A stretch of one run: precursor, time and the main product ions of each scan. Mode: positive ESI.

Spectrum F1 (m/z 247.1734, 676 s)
66.034 34
83.060 66
107.060 127
124.088 999
125.088 82
148.088 183
149.088 47
165.115 59
211.881 27

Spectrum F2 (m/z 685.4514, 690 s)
80.950 698
123.044 690
158.963 999
206.894 681
216.925 946
226.948 557
297.136 734
683.634 592

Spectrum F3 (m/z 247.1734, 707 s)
66.034 58
83.060 72
107.061 113
108.064 17
124.087 999
125.089 42
126.092 19
148.088 215
165.114 43

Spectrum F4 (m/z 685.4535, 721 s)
158.966 527
216.925 616
218.924 368
226.953 999
352.895 236
354.892 284
398.955 228

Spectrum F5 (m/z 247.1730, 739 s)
66.034 83
83.061 66
107.062 137
124.087 999
125.091 78
148.087 185
149.090 18
165.113 50
206.142 14

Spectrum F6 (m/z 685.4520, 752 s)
148.986 149
158.964 248
165.057 161
200.955 185
209.080 266
216.924 999
226.954 772
260.841 161
330.844 222
343.221 178
426.225 151
519.257 161
683.437 146
683.622 141

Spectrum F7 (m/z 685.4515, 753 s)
90.978 551
158.964 281
189.017 224
200.956 247
216.924 980
226.952 999
308.182 228
342.869 403
420.895 224
683.647 232

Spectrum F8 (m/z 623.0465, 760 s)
158.966 153
216.932 134
226.951 227
351.960 98
393.981 209
413.975 123
415.971 149
455.990 137
457.985 97
475.994 164
477.990 553
540.009 999
540.999 212
558.014 300

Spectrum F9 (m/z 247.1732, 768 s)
65.967 12
66.035 75
83.061 70
107.061 122
124.088 999
125.090 51
148.088 146
149.089 23
165.115 15
189.113 11

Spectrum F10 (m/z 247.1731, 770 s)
66.035 92
83.061 88
107.062 116
124.088 999
125.090 109
148.087 179
149.091 13
165.115 54
189.113 21
206.140 14
230.890 11

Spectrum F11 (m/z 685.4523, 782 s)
90.980 277
158.963 351
195.098 135
208.887 122
216.922 541
218.919 424
226.952 999
243.097 122
284.909 137
329.171 133
344.863 125
352.901 125

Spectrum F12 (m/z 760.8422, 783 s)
90.976 68
101.071 115
123.045 55
158.964 240
216.923 374
218.921 259
226.951 999
243.944 89
352.898 223
354.893 89
362.928 133
420.883 66
422.879 94
692.997 77

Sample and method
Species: Homo sapiens
Mass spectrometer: maXis
Preparation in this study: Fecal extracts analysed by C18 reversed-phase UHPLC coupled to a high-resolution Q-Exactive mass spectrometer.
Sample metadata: clinical group: ulcerative colitis; material: feces
Study: IBD Severity Part 2 Human Samples
Tags: Human, IBD, Fecal, Serum
Accession: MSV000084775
